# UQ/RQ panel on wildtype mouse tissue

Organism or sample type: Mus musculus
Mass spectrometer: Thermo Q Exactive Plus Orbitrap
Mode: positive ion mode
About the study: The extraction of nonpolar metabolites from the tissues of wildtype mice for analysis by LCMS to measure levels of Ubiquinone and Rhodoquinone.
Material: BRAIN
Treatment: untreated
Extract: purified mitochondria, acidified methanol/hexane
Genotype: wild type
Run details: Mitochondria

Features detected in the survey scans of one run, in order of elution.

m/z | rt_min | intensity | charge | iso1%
728.662 | 1.77 | 5.0e4 | - | -
748.534 | 1.77 | 1.2e5 | - | -
850.477 | 1.77 | 5.1e4 | - | -
776.854 | 1.77 | 4.1e4 | - | -
817.543 | 1.78 | 4.4e4 | - | -
928.577 | 1.78 | 4.2e4 | - | -
776.787 | 1.78 | 3.7e4 | - | -
642.516 | 1.78 | 6.3e4 | 1 | 48
857.601 | 1.78 | 6.2e4 | - | -
818.576 | 1.79 | 3.9e4 | - | -
928.606 | 1.79 | 4.9e4 | - | -
803.577 | 1.79 | 4.1e4 | - | -
844.519 | 1.79 | 4.0e4 | - | -
912.560 | 1.79 | 3.8e4 | - | -
925.512 | 1.80 | 6.5e4 | - | -
805.586 | 1.80 | 4.1e4 | - | -
892.481 | 1.80 | 4.0e4 | - | -
600.500 | 1.80 | 3.8e4 | - | -
776.262 | 1.80 | 3.7e4 | - | -
820.596 | 1.80 | 9.9e4 | - | -
928.580 | 1.81 | 4.3e4 | - | -
912.579 | 1.81 | 4.2e4 | - | -
748.534 | 1.81 | 1.2e5 | - | -
842.461 | 1.81 | 3.7e4 | - | -
880.492 | 1.82 | 6.4e4 | - | -
826.476 | 1.82 | 3.8e4 | - | -
854.565 | 1.82 | 3.7e4 | - | -
881.497 | 1.83 | 5.5e4 | - | -
831.554 | 1.83 | 3.8e4 | - | -
877.571 | 1.84 | 5.4e4 | - | -
868.478 | 1.84 | 5.0e4 | - | -
821.588 | 1.85 | 4.2e4 | - | -
748.534 | 1.85 | 1.1e5 | - | -
881.509 | 1.85 | 4.6e4 | - | -
907.622 | 1.86 | 6.2e4 | - | -
831.556 | 1.86 | 3.8e4 | - | -
868.491 | 1.86 | 5.0e4 | - | -
748.513 | 1.86 | 1.3e5 | - | -
868.473 | 1.86 | 4.8e4 | - | -
844.535 | 1.87 | 4.3e4 | 1 | 45
748.534 | 1.87 | 1.2e5 | - | -
832.241 | 1.87 | 4.5e4 | - | -
850.479 | 1.88 | 4.0e4 | - | -
600.504 | 1.88 | 4.3e4 | - | -
907.594 | 1.88 | 5.7e4 | - | -
881.502 | 1.89 | 5.8e4 | - | -
875.494 | 1.89 | 4.2e4 | - | -
748.513 | 1.89 | 1.3e5 | - | -
850.494 | 1.89 | 3.7e4 | - | -
765.521 | 1.90 | 6.0e4 | - | -
728.829 | 1.90 | 3.7e4 | - | -
942.478 | 1.91 | 3.9e4 | - | -
748.534 | 1.91 | 1.1e5 | - | -
814.667 | 1.91 | 1.0e5 | - | -
878.520 | 1.91 | 3.8e4 | - | -
828.546 | 1.92 | 6.6e4 | - | -
868.480 | 1.92 | 4.6e4 | - | -
748.512 | 1.92 | 1.2e5 | - | -
822.521 | 1.93 | 5.8e4 | - | -
818.594 | 1.93 | 4.7e4 | - | -
861.524 | 1.95 | 4.0e4 | - | -
818.584 | 1.95 | 4.2e4 | - | -
868.492 | 1.95 | 4.7e4 | - | -
878.514 | 1.95 | 3.9e4 | - | -
875.500 | 1.95 | 3.8e4 | - | -
613.553 | 1.96 | 4.8e4 | - | -
824.609 | 1.96 | 3.8e4 | - | -
875.490 | 1.96 | 3.7e4 | - | -
813.537 | 1.97 | 1.5e5 | - | -
886.557 | 1.97 | 9.5e4 | - | -
928.580 | 1.97 | 5.4e4 | - | -
890.458 | 1.98 | 4.7e4 | - | -
789.532 | 1.98 | 6.2e4 | - | -
875.502 | 1.98 | 3.7e4 | - | -
687.198 | 1.98 | 4.1e4 | - | -
892.481 | 1.98 | 3.9e4 | - | -
821.609 | 1.99 | 6.0e4 | - | -
844.514 | 2.00 | 4.7e4 | - | -
773.588 | 2.00 | 4.2e4 | - | -
818.587 | 2.00 | 4.8e4 | - | -
831.568 | 2.00 | 4.1e4 | - | -
850.496 | 2.00 | 3.7e4 | - | -
890.463 | 2.01 | 5.0e4 | - | -
805.579 | 2.01 | 4.0e4 | - | -
789.617 | 2.01 | 1.5e5 | - | -
740.524 | 2.01 | 9.2e4 | - | -
822.513 | 2.01 | 5.2e4 | - | -
814.693 | 2.01 | 9.6e4 | - | -
841.563 | 2.02 | 6.7e4 | - | -
821.608 | 2.03 | 5.6e4 | - | -
889.578 | 2.03 | 1.1e5 | - | -
789.617 | 2.03 | 1.6e5 | - | -
861.521 | 2.04 | 3.8e4 | - | -
890.439 | 2.04 | 6.8e4 | - | -
868.475 | 2.04 | 3.7e4 | - | -
907.594 | 2.04 | 5.7e4 | - | -
912.582 | 2.04 | 5.6e4 | - | -
877.565 | 2.05 | 6.0e4 | - | -
907.626 | 2.05 | 4.8e4 | - | -
821.598 | 2.05 | 4.9e4 | - | -
